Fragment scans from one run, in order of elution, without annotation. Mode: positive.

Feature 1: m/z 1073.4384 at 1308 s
797.3192	999
883.3555	978
711.2823	970
625.2464	953
969.3917	929
987.4019	739
539.2093	739
815.3295	693
729.2929	673
643.2567	616
901.3663	611
453.1731	536
970.3955	386
367.1364	371
557.2202	363
884.3595	363
798.3232	322
988.4053	317
712.2856	260
626.2498	243
816.3336	239
902.3701	237
730.2965	190
471.1838	161
540.2130	149
644.2599	131
454.1767	98
385.1469	75
558.2242	69
368.1396	48
973.8055	26
472.1871	25
1029.4115	19
712.1040	13
625.9281	13
386.1488	10

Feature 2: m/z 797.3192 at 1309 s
711.2828	999
539.2101	833
453.1734	825
625.2469	795
367.1364	320
712.2863	287
273.8185	209
626.2505	206
281.0997	180
540.2121	154
454.1770	97
645.4834	58
284.0778	45
329.3278	40
252.1411	40
448.2515	38
368.1407	36
349.7601	28
545.8505	27
754.7373	26
264.1039	25
271.7078	25
637.0729	24
475.9025	24
680.4328	24
563.0123	23
571.2304	21
226.9035	21
265.7165	20
418.1490	19
374.8179	19
523.0285	19
261.0594	18
280.2241	17

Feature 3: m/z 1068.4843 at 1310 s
603.2638	999
517.2271	749
689.3000	699
431.1907	629
775.3364	497
965.4197	446
345.1539	370
535.2381	328
861.3724	294
621.2742	291
1033.4468	241
327.1434	230
707.3105	225
947.4073	218
879.3832	209
449.2011	204
413.1802	198
671.2899	176
499.2161	172
585.2532	162
793.3467	160
757.3251	129
973.8174	91
363.1645	82
843.3662	73
1051.4530	63
645.4694	32
1008.5486	30
329.3211	27
334.9244	23
448.2444	22
754.5015	21
805.9891	20
788.7927	19
790.8146	19
756.1295	18

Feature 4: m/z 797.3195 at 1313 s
711.2827	999
539.2099	732
625.2468	696
453.1735	688
367.1367	317
712.2872	267
273.8184	220
626.2501	176
540.2131	153
281.0998	147
454.1763	106
645.4778	56
264.1035	41
448.2460	41
284.0785	38
252.1395	36
368.1393	35
329.3241	31
266.0281	28
266.2180	27
651.9522	25
679.7561	25
433.0902	24
726.4847	24
700.3229	23
788.8337	23
282.2392	23
549.9063	22
395.4027	22
758.2589	21
265.8698	20
612.0371	19

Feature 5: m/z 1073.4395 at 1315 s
883.3555	999
711.2823	995
797.3191	991
625.2465	972
969.3918	925
987.4020	752
815.3295	731
539.2094	719
729.2926	646
901.3662	619
643.2571	610
453.1731	532
970.3955	426
884.3593	409
798.3226	382
557.2201	355
988.4053	347
367.1363	327
712.2862	324
902.3697	268
626.2501	265
816.3332	264
730.2967	208
540.2134	189
644.2605	174
471.1840	154
971.3965	129
454.1761	104
989.4089	100
885.3612	97
558.2239	87
713.2886	66
385.1471	65
799.3292	58
973.8452	58
903.3731	57

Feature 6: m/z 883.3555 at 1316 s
797.3192	999
625.2460	807
539.2099	748
711.2826	719
273.8184	633
453.1729	487
798.3240	350
367.1353	271
626.2502	168
540.2153	165
712.2816	163
645.4685	151
281.0995	133
284.0783	123
329.3218	107
448.2448	95
264.1057	90
817.3121	89
448.1264	81
788.8304	78
454.1755	75
472.7241	74
555.6180	71
626.5182	70
236.8702	68
779.3271	65
511.0499	63
263.8445	62
263.2893	59
417.1810	58
804.1985	56
277.8737	52
284.9985	52

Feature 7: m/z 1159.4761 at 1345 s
797.3190	999
883.3553	991
711.2820	982
625.2462	927
969.3912	890
1055.4283	841
1073.4376	760
901.3660	692
815.3292	679
539.2092	640
987.4013	582
729.2925	579
453.1730	490
643.2568	473
1056.4308	403
970.3948	400
884.3593	371
1074.4420	359
798.3220	355
712.2856	296
902.3695	264
988.4053	261
626.2497	251
557.2199	238
367.1363	230
816.3321	213
730.2960	178
540.2128	158
644.2602	137
471.1837	129
454.1765	94
1057.4351	70
1075.4443	64
971.3964	58
558.2234	55
385.1469	54

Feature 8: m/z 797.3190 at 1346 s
711.2829	999
539.2099	772
625.2468	755
453.1735	743
367.1367	323
712.2857	278
281.0998	203
626.2501	189
273.8187	173
540.2133	156
454.1768	136
284.0791	37
645.5104	34
329.3442	32
448.2756	31
368.1387	31
252.1599	23
696.1055	23
651.9678	22
264.1044	22
559.7617	20
282.1024	20
237.1338	20
393.2665	20
334.9229	20
616.8769	19
547.8301	19
555.5372	19
265.8253	19
361.7638	18
537.4741	18
457.9474	17
409.8775	17
421.9469	17
378.2452	17
347.0895	17

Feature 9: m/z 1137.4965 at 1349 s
689.3008	999
603.2643	993
1051.4581	917
775.3372	832
517.2276	701
861.3746	630
431.1910	554
947.4099	441
1033.4469	427
621.2749	331
707.3112	295
793.3477	289
535.2384	243
671.2915	211
757.3257	198
345.1548	196
965.4207	190
879.3835	189
843.3622	174
327.1439	158
413.1805	155
499.2177	149
449.2020	145
585.2533	141
929.4018	123
973.8664	123
1097.7703	120
1015.4356	80
1101.4733	54
1119.4791	46
363.1653	41
1008.6262	38
645.5203	36
329.3491	27
817.2799	25
448.2802	25

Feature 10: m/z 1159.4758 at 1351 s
797.3195	999
883.3559	992
711.2825	959
969.3921	927
625.2466	907
1055.4294	888
1073.4388	752
815.3299	720
901.3663	681
539.2096	672
729.2933	627
987.4023	618
453.1733	474
643.2569	473
1056.4324	407
970.3959	403
884.3598	366
1074.4431	354
798.3235	332
712.2859	271
988.4062	261
902.3702	252
557.2203	235
367.1365	222
816.3337	222
626.2501	220
730.2966	176
540.2130	146
471.1839	127
644.2604	120
454.1764	82
385.1470	51
558.2239	44
368.1404	36
1098.0144	28
973.8372	27

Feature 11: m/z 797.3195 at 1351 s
711.2828	999
539.2099	828
625.2468	811
453.1737	792
367.1366	350
712.2864	262
626.2509	207
273.8184	188
281.0998	179
540.2131	158
454.1763	117
368.1403	48
284.0777	44
329.3478	33
645.5164	33
651.8993	27
264.1021	27
788.8081	25
603.8452	24
252.1637	24
673.5165	23
448.2794	23
715.3981	23
222.1654	22
367.2714	21
737.3883	21
458.9119	20
733.1700	19
709.1058	19
437.7431	19
505.6163	18
519.9710	18
206.1525	17

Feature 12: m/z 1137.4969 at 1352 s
603.2649	999
1051.4579	912
689.3010	881
775.3375	734
517.2280	684
861.3745	608
431.1913	455
947.4106	407
1033.4459	398
621.2758	321
707.3121	311
793.3489	254
879.3849	231
535.2388	207
671.2912	199
345.1544	184
965.4213	180
757.3263	177
327.1440	154
413.1812	147
585.2556	144
449.2024	137
843.3644	135
499.2172	132
929.4023	114
973.8625	108
1015.4368	101
1101.4763	66
1098.1489	63
1119.4849	54
645.5190	46
1008.6234	36
448.2764	35
817.2695	29
841.8433	27
329.3487	26

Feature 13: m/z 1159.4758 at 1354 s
883.3560	999
797.3196	998
711.2826	942
969.3922	919
625.2466	896
1055.4294	880
1073.4391	774
815.3300	677
901.3666	671
539.2097	669
729.2933	621
987.4024	604
643.2571	465
453.1732	462
1056.4327	406
970.3959	379
884.3599	359
1074.4431	353
798.3234	309
712.2861	271
988.4062	258
902.3702	247
557.2205	235
367.1366	234
626.2503	223
816.3337	211
730.2968	157
540.2130	145
471.1838	123
644.2601	108
454.1772	84
385.1468	47
558.2243	40
368.1399	37
973.8099	31
1097.6980	26

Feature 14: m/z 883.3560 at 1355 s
797.3201	999
625.2468	725
539.2100	699
711.2832	698
453.1737	477
367.1367	243
798.3233	239
273.8187	230
712.2861	162
626.2502	135
281.1000	111
540.2128	106
645.4938	55
448.2629	43
252.1474	36
284.0793	34
547.7612	33
329.3352	33
454.1770	33
651.8738	30
230.2883	28
373.1846	28
812.8232	25
666.6936	24
587.6200	23
624.1116	23
497.7694	23
329.7685	20
857.4067	20
401.0761	20
451.4960	20

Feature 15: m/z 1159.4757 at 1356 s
797.3201	999
883.3566	973
711.2831	917
625.2471	868
1055.4301	864
969.3929	854
1073.4396	746
815.3306	714
901.3671	677
539.2101	617
729.2937	609
987.4030	589
643.2577	481
453.1737	422
1056.4327	409
884.3605	402
970.3963	401
1074.4438	370
798.3232	364
712.2867	309
988.4070	275
902.3706	252
626.2508	244
557.2208	232
816.3340	232
367.1368	229
730.2973	174
540.2136	167
644.2610	133
471.1843	118
1075.4471	114
1057.4370	109
971.3990	102
454.1768	98
885.3629	91
989.4089	76

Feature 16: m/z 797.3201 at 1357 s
711.2831	999
625.2467	802
539.2097	788
453.1731	647
712.2859	336
367.1364	289
273.8186	228
281.0996	223
626.2507	205
540.2131	152
454.1766	140
645.5027	61
448.2650	41
329.3371	40
252.1492	35
547.7509	33
754.1503	33
368.1411	29
284.0793	28
619.1257	28
279.9845	27
749.4827	26
400.8758	26
632.8293	25
266.0406	24
340.1170	23
783.7379	23
684.2897	21
711.2179	20
246.1231	20

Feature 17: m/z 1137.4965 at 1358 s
603.2641	999
689.3005	956
1051.4572	859
517.2276	745
775.3369	734
861.3745	598
431.1909	453
1033.4463	388
947.4102	368
707.3105	305
793.3478	299
621.2742	278
1052.4613	267
535.2380	233
345.1546	202
965.4229	200
690.3045	195
671.2900	188
327.1434	186
604.2665	162
585.2536	162
499.2178	153
1119.4836	152
862.3771	146
879.3826	145
757.3283	138
449.2009	136
776.3406	136
843.3623	134
413.1812	130
1034.4531	129
973.7796	122
948.4111	105
518.2312	104
1096.3887	102
929.4016	94

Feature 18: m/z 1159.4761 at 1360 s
883.3549	999
797.3184	991
969.3907	945
711.2816	894
1055.4272	868
625.2458	846
1073.4370	764
815.3286	720
901.3656	650
539.2091	621
729.2921	613
987.4008	585
643.2564	505
1056.4305	444
970.3940	429
884.3586	408
453.1727	383
1074.4413	371
798.3224	356
712.2852	326
902.3694	277
626.2488	265
816.3323	262
988.4043	262
367.1358	225
557.2195	213
730.2958	206
540.2122	162
644.2596	126
1057.4341	116
1075.4457	106
471.1837	106
971.3966	103
885.3600	92
454.1769	81
799.3257	79

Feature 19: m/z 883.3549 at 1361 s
797.3190	999
625.2458	695
539.2093	649
711.2833	570
453.1728	483
798.3237	335
367.1366	221
645.4773	167
281.0998	156
712.2854	152
273.8181	140
626.2499	131
540.2123	102
273.0517	102
284.0788	94
448.2483	92
806.0010	78
272.8832	75
817.3143	74
272.7281	73
272.9383	71
273.1159	71
538.1305	58
329.3265	58
378.9657	55
483.3189	54
691.9266	53
404.9801	50
743.8239	50
402.8719	50
656.9865	49
240.1914	42

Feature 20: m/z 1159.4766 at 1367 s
883.3560	999
797.3196	971
711.2824	946
969.3916	924
625.2466	906
1055.4286	901
1073.4388	707
815.3294	699
901.3666	686
729.2932	611
987.4020	607
539.2101	549
643.2571	483
970.3956	424
453.1732	411
884.3591	397
1056.4321	392
1074.4426	367
798.3237	361
712.2856	325
557.2206	270
988.4059	267
902.3707	265
816.3337	260
367.1360	237
626.2489	236
730.2954	216
540.2131	151
644.2606	149
973.8745	147
471.1836	134
971.3934	122
1075.4506	105
1057.4308	97
885.3579	94
454.1746	76

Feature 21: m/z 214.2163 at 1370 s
214.2160	999
102.0913	126
88.0756	103
116.1069	75
158.1537	45
130.1225	39
144.1382	34
177.1633	20
74.0601	10
121.1011	9
95.0855	8
100.0756	7
135.1168	5

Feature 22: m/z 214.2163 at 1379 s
214.2161	999
102.0913	111
88.0757	91
116.1070	59
130.1226	33
144.1382	23
172.1693	22
158.1538	21
177.1636	11
74.0601	8
100.0758	6
95.0856	5

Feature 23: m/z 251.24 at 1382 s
233.2264	999
163.1485	106
177.1633	74
199.2343	65
204.2377	65
149.1328	62
216.2383	43
233.0182	43
135.1168	42
227.8797	42
62.9220	39
176.0728	39
100.8510	39
137.1729	38
238.2046	38
159.1868	37
130.1494	37
63.9916	36
61.9846	36
91.0597	35
115.0342	35

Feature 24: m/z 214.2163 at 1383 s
214.2159	999
102.0913	147
88.0756	126
116.1069	72
130.1225	41
172.1693	37
144.1382	27
158.1537	22
177.1633	15
74.0600	11
100.0756	7
81.0699	6
121.1012	5
195.1741	5

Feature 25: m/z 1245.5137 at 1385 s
883.3561	999
797.3195	963
969.3922	917
711.2827	881
1055.4290	854
1141.4650	827
625.2468	772
1159.4758	735
901.3668	681
987.4024	619
815.3298	615
1073.4386	592
539.2098	554
729.2933	480
1142.4696	411
1056.4319	407
453.1733	402
1160.4794	389
970.3959	384
643.2574	334
884.3600	329
798.3234	299
1074.4431	266
988.4065	260
712.2862	253
902.3706	229
816.3334	192
626.2502	182
557.2202	168
730.2966	138
367.1364	131
540.2130	106
471.1839	90
454.1771	73
644.2607	71
1097.7798	44

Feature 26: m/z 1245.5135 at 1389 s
797.3199	999
883.3561	970
711.2828	914
969.3924	899
1055.4297	897
1141.4655	841
625.2468	820
1159.4761	744
901.3669	650
815.3302	625
539.2098	621
987.4027	615
1073.4392	601
729.2935	532
1142.4701	484
1056.4325	466
453.1735	456
970.3957	419
1160.4803	414
884.3600	403
798.3230	368
643.2573	346
1074.4430	315
988.4064	298
712.2863	281
902.3704	245
626.2502	225
816.3327	220
730.2968	174
557.2205	174
367.1366	162
540.2133	152
471.1840	101
644.2607	89
454.1765	87
1161.4808	64

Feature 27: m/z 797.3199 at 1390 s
711.2828	999
539.2098	840
625.2464	840
453.1734	758
367.1366	331
712.2862	296
273.8184	241
281.0996	217
540.2135	201
626.2504	188
454.1761	119
645.5201	49
329.3504	46
264.1053	42
368.1428	40
418.3338	31
448.2816	31
300.1936	29
532.8752	29
553.0319	27
701.5546	26
346.7940	26
786.3812	26
242.1077	26
387.4042	25
348.7519	24
255.8876	23
614.3361	23
205.1763	20

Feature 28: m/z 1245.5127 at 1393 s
883.3560	999
797.3196	997
711.2827	925
969.3924	922
1055.4296	894
1141.4657	864
625.2467	831
1159.4758	786
901.3666	681
987.4025	667
815.3300	619
1073.4390	608
539.2097	585
729.2934	506
1142.4702	475
453.1733	451
1056.4326	448
884.3599	409
970.3958	406
1160.4801	405
798.3232	348
643.2572	342
1074.4434	309
988.4065	289
712.2860	284
902.3701	261
626.2502	222
816.3333	219
557.2207	174
730.2969	170
367.1365	153
540.2134	143
644.2603	98
471.1839	95
454.1767	89
1161.4806	47

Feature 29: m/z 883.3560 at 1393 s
797.3196	999
625.2468	716
539.2098	700
711.2831	662
453.1733	501
798.3225	312
273.8188	266
367.1367	242
712.2853	212
626.2513	169
540.2128	158
281.0996	96
454.1756	74
651.9510	52
284.0797	52
448.2805	50
645.5294	38
329.3513	37
817.3008	35
262.9027	33
265.9946	33
757.0409	32
266.0625	32
422.9330	31
453.7180	30
252.8811	30
309.2808	30
841.8781	30
296.1453	28
634.4763	28
329.3363	27
570.1936	27
825.6200	27
682.4716	27
812.3337	26
281.7923	26

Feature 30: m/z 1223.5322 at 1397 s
1138.4967	999
603.2640	610
689.2994	583
690.3036	542
776.3408	535
517.2274	488
775.3358	488
1137.4923	471
1120.4861	432
862.3769	428
948.4125	416
604.2673	375
431.1914	347
947.4103	321
1097.9949	308
1034.4475	300
861.3751	290
973.8427	266
518.2296	255
1033.4490	210
621.2747	195
1119.4806	170
535.2378	155
930.4069	150
327.1427	148
413.1805	145
708.3161	144
1016.4383	144
844.3652	144
707.3117	142
622.2775	137
794.3540	130
432.1940	121
671.2862	118
1052.4636	114
880.3881	113

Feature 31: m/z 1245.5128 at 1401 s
797.3188	999
969.3915	957
883.3552	950
1055.4281	904
1141.4641	862
711.2823	833
625.2462	807
1159.4750	738
901.3663	720
987.4014	660
815.3293	658
539.2093	582
1073.4380	580
729.2926	521
1142.4690	448
1056.4310	440
970.3946	412
453.1729	409
1160.4785	403
884.3596	403
643.2571	377
798.3230	361
1074.4426	292
712.2856	266
988.4055	265
816.3327	264
902.3693	253
626.2499	227
557.2200	178
730.2965	168
367.1362	153
1143.4707	137
540.2125	133
1057.4347	117
1161.4806	107
644.2603	104

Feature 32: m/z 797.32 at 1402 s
711.2820	999
453.1732	878
539.2090	798
625.2460	646
273.8179	582
367.1363	319
712.2864	258
281.0993	177
645.5067	136
448.2676	132
454.1765	128
626.2512	120
284.0784	117
329.3388	96
540.2108	89
252.1492	86
636.3776	83
265.9222	78
547.7466	77
715.2330	77
651.8643	77
577.2558	75
473.3822	66
583.4289	66
653.5752	64
211.0808	63
264.1029	63
350.4151	62
313.7984	60
321.3563	57
265.9740	56
338.2676	55
358.3201	54
269.8905	53
586.9459	52
271.7761	48

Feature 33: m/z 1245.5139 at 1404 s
883.3550	999
969.3910	936
797.3183	926
711.2819	924
1141.4635	878
1055.4274	875
1159.4742	805
625.2458	743
901.3657	738
987.4006	675
815.3286	666
1073.4371	656
539.2092	572
729.2925	524
1056.4304	451
1142.4664	451
970.3944	440
1160.4784	425
884.3587	396
798.3221	375
453.1726	374
643.2565	370
712.2853	291
1074.4418	288
902.3677	273
988.4046	272
816.3332	241
626.2495	225
730.2959	169
557.2205	156
540.2114	152
1161.4808	146
367.1360	140
1057.4349	125
1143.4711	122
971.3971	118

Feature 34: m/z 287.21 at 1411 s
224.9654	999
222.9683	538
186.9918	257
124.9997	209
160.9762	134
173.0706	120
188.9889	115
161.0706	111
287.2109	108
273.8179	98
160.0629	90
162.9732	76
223.9717	70
189.1020	51
98.9841	35
225.9687	33
203.1175	28
187.9948	22
175.0862	20
144.0444	20
187.0872	18
250.9800	18
284.0770	16
204.2388	15
269.2470	15
265.9729	15
264.1031	15
252.1468	13
174.0741	13
265.9920	12
215.1153	12
189.9922	11
199.2276	10

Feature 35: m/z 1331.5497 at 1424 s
883.3551	999
797.3187	985
969.3910	968
1055.4277	931
1141.4639	927
711.2820	878
1227.5002	858
1245.5115	772
625.2460	731
1073.4374	697
901.3660	684
987.4015	668
1159.4741	660
815.3289	592
539.2091	542
729.2925	425
1228.5039	420
1142.4681	416
1246.5144	412
1056.4307	390
453.1729	385
884.3586	367
970.3943	365
1160.4788	302
798.3214	298
1074.4419	279
643.2565	267
988.4048	248
712.2855	218
902.3698	211
626.2496	166
816.3327	165
557.2200	141
730.2961	117
540.2125	86
471.1831	70

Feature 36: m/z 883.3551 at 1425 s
797.3195	999
625.2463	803
711.2828	753
539.2096	712
453.1730	489
798.3216	307
367.1363	264
273.8182	260
712.2869	236
626.2500	199
540.2130	170
281.0998	121
454.1763	117
645.5121	52
284.0780	51
448.2735	46
264.1047	39
252.1532	39
441.3108	38
329.3448	37
805.9938	36
817.3271	33
472.2931	30
418.3603	28
236.2514	28
500.5507	27
796.3219	27
315.9087	27
749.4344	27
754.9112	26
705.2589	25
725.6530	25
473.1674	25
237.0172	25
555.2900	24
643.6130	23

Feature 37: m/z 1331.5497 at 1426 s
883.3560	999
969.3922	913
1055.4293	903
797.3194	889
1141.4651	834
711.2825	814
1227.5018	812
1245.5132	753
625.2465	674
901.3665	670
987.4023	661
1073.4386	646
1159.4756	603
815.3298	543
1228.5052	476
539.2095	473
1142.4697	466
1056.4318	438
1246.5159	429
729.2934	425
970.3954	396
884.3599	367
453.1732	343
798.3231	323
1160.4795	314
1074.4434	297
988.4062	276
712.2860	266
643.2572	252
902.3704	228
816.3336	189
626.2498	185
730.2972	135
557.2204	129
540.2134	102
1247.5151	77

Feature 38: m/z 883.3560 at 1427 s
797.3209	999
625.2472	765
711.2837	719
539.2101	673
453.1740	501
798.3248	327
273.8188	281
367.1368	244
626.2503	229
712.2863	192
540.2127	155
281.1002	136
454.1774	76
645.5185	74
329.3466	47
651.9050	41
284.0792	39
264.1053	39
480.0903	37
368.1415	35
394.4482	34
318.0650	34
252.1554	34
817.2940	32
630.0034	31
796.6062	30
754.9391	30
412.1190	30
342.0684	30
447.3367	29
841.8605	29
479.9027	29
365.4408	28
499.2845	28
514.4183	28
368.4244	27

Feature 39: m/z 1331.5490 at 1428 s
883.3561	999
797.3198	985
1055.4296	965
969.3925	939
1141.4656	898
711.2828	876
1227.5023	804
1245.5135	786
625.2468	726
987.4026	677
901.3670	673
1073.4393	667
1159.4763	619
815.3302	588
539.2098	571
1228.5054	493
1246.5164	475
1142.4702	469
1056.4326	441
970.3961	416
729.2934	410
884.3603	397
453.1734	377
1160.4802	346
798.3237	338
1074.4434	322
643.2572	279
988.4067	273
712.2861	246
902.3701	241
816.3338	205
626.2502	191
557.2208	147
540.2133	122
730.2968	113
471.1839	87

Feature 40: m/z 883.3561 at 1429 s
797.3191	999
625.2463	774
711.2826	723
539.2097	696
453.1730	528
798.3230	344
367.1367	268
273.8182	265
712.2849	160
626.2490	151
281.0991	115
540.2116	114
454.1756	78
645.5428	65
448.2897	54
284.0783	48
368.1400	45
651.8790	43
264.1035	40
252.1632	39
329.3584	35
334.9260	33
836.1424	33
382.1273	30
282.1051	28
645.3160	27
264.1938	27
497.7291	26
390.1124	25
765.1727	25
402.3576	25
412.0565	25
412.0716	25
400.2145	24
355.2004	24

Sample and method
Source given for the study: Bacteria
Mass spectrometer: LTQ Orbitrap
This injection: medium: ISP-2 broth with sea salt; method: LTQ Orbitrap positive mode; strain: isolate KP130; material: fermentation extract (cells and resin, ethyl acetate)
Project: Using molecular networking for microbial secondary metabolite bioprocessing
